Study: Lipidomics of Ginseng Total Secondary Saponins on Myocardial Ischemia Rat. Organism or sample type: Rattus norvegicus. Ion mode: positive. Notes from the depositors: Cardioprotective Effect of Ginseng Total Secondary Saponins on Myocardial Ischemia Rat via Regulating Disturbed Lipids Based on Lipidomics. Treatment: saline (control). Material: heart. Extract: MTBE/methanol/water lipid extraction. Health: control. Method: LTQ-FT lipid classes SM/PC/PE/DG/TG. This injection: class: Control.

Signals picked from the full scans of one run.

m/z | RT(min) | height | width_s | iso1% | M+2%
496.436 | 10.24 | 6.3e3 | 11 | - | -
814.577 | 10.45 | 1.2e5 | 9 | 46 | 10
679.511 | 10.45 | 6.0e4 | 7 | 38 | -
403.233 | 10.45 | 3.9e4 | 7 | - | -
566.418 | 10.45 | 2.7e4 | 5 | - | -
792.595 | 10.45 | 2.5e4 | 7 | 46 | -
644.207 | 10.45 | 1.9e4 | 5 | 30 | -
927.661 | 10.45 | 1.9e4 | 7 | 44 | -
696.537 | 10.45 | 1.5e4 | 9 | 46 | -
524.371 | 10.45 | 1.4e4 | 6 | - | -
603.269 | 10.45 | 1.2e4 | 6 | - | -
809.622 | 10.45 | 1.1e4 | 8 | - | -
704.265 | 10.45 | 1.0e4 | 7 | 42 | -
701.493 | 10.46 | 1.3e5 | 16 | 38 | 7
717.467 | 10.46 | 7.8e3 | 13 | - | -
733.453 | 10.53 | 9.1e3 | 5 | - | -
484.436 | 10.58 | 8.6e3 | 8 | - | -
449.302 | 10.59 | 2.3e4 | 5 | - | -
603.269 | 10.59 | 1.2e4 | 5 | - | -
588.409 | 10.59 | 7.4e3 | 13 | - | -
717.457 | 10.61 | 1.4e5 | 5 | 43 | 9
484.340 | 10.61 | 4.2e4 | 7 | 30 | -
738.388 | 10.61 | 2.3e4 | 4 | - | -
505.269 | 10.61 | 1.3e4 | 5 | - | -
955.601 | 10.61 | 1.2e4 | 6 | - | -
467.313 | 10.62 | 1.0e5 | 7 | 26 | -
489.295 | 10.62 | 8.3e4 | 7 | 26 | -
535.351 | 10.62 | 9.4e3 | 6 | - | -
447.344 | 10.83 | 1.7e4 | 11 | - | -
545.402 | 10.83 | 1.1e4 | 9 | - | -
990.546 | 10.83 | 9.9e3 | 5 | - | -
498.451 | 10.83 | 9.4e3 | 10 | - | -
559.418 | 10.83 | 8.2e3 | 4 | - | -
442.389 | 10.85 | 3.6e4 | 10 | 29 | -
816.582 | 10.91 | 6.9e3 | 7 | - | -
809.622 | 10.93 | 2.3e4 | 8 | - | -
793.598 | 10.93 | 1.8e4 | 9 | - | -
524.467 | 10.94 | 8.4e3 | 11 | - | -
942.546 | 10.99 | 2.0e5 | 12 | 55 | 15
947.502 | 10.99 | 3.2e4 | 12 | 54 | -
680.515 | 10.99 | 2.6e4 | 10 | - | -
477.394 | 10.99 | 1.9e4 | 8 | - | -
927.661 | 10.99 | 1.4e4 | 8 | - | -
925.520 | 11.01 | 1.2e5 | 12 | 52 | 16
792.595 | 11.01 | 3.9e4 | 10 | - | -
495.405 | 11.01 | 2.0e4 | 9 | - | -
907.509 | 11.01 | 1.8e4 | 4 | 48 | -
803.543 | 11.05 | 2.0e5 | 9 | 49 | 13
819.517 | 11.05 | 4.2e4 | 7 | 47 | -
430.244 | 11.05 | 1.7e4 | 9 | - | -
496.408 | 11.05 | 7.9e3 | 8 | - | -
798.587 | 11.10 | 1.2e5 | 9 | 50 | -
675.676 | 11.10 | 1.1e4 | 3 | - | -
413.266 | 11.12 | 1.1e5 | 8 | 22 | -
429.240 | 11.12 | 6.8e4 | 9 | - | -
454.293 | 11.12 | 4.0e4 | 7 | 28 | -
403.233 | 11.12 | 3.5e4 | 4 | - | -
512.467 | 11.12 | 1.5e4 | 11 | - | -
425.215 | 11.12 | 1.3e4 | 4 | - | -
703.500 | 11.12 | 6.7e3 | 16 | - | -
968.563 | 11.18 | 8.6e3 | 9 | - | -
463.378 | 11.24 | 8.6e4 | 5 | 31 | -
881.513 | 11.24 | 1.0e4 | 7 | - | -
485.360 | 11.24 | 1.0e4 | 5 | - | -
717.467 | 11.24 | 9.4e3 | 5 | - | -
927.536 | 11.26 | 1.8e4 | 8 | - | -
863.482 | 11.26 | 1.5e4 | 6 | 59 | -
944.563 | 11.29 | 2.5e4 | 8 | 43 | -
880.509 | 11.29 | 2.2e4 | 8 | - | -
930.525 | 11.34 | 2.6e4 | 3 | - | -
473.318 | 11.39 | 2.2e4 | 6 | - | -
490.344 | 11.39 | 2.1e4 | 4 | - | -
526.483 | 11.39 | 1.2e4 | 8 | - | -
925.520 | 11.40 | 1.4e5 | 5 | 43 | 14
696.537 | 11.40 | 1.9e4 | 9 | 34 | -
948.504 | 11.40 | 1.3e4 | 4 | - | -
942.546 | 11.42 | 2.8e5 | 5 | 51 | 12
476.329 | 11.42 | 3.3e4 | 4 | - | -
809.622 | 11.42 | 3.3e4 | 6 | 26 | -
856.509 | 11.42 | 1.9e4 | 3 | - | -
599.503 | 11.49 | 4.2e4 | 11 | - | -
883.491 | 11.49 | 1.1e4 | 11 | - | -
882.525 | 11.53 | 6.4e5 | 13 | 44 | 12
865.498 | 11.53 | 3.5e5 | 14 | 48 | 12
887.480 | 11.53 | 6.8e4 | 13 | 47 | -
441.262 | 11.53 | 1.5e4 | 10 | - | -
810.625 | 11.53 | 8.0e3 | 10 | - | -
600.506 | 11.54 | 1.7e4 | 15 | - | -
909.460 | 11.57 | 8.4e3 | 9 | - | -
801.552 | 11.59 | 7.3e4 | 4 | 58 | -
868.508 | 11.65 | 2.5e4 | 11 | - | -
792.595 | 11.71 | 5.1e4 | 8 | 36 | -
679.511 | 11.73 | 7.9e4 | 10 | 33 | -
878.569 | 11.74 | 2.2e5 | 5 | 46 | -
675.543 | 11.74 | 1.1e5 | 5 | 41 | -
828.554 | 11.74 | 4.8e4 | 5 | 66 | -
908.541 | 11.74 | 1.8e4 | 8 | - | -
804.553 | 11.77 | 1.4e6 | 5 | 53 | 12
887.480 | 11.77 | 3.2e5 | 4 | 48 | -
865.499 | 11.77 | 3.0e5 | 5 | 56 | 17
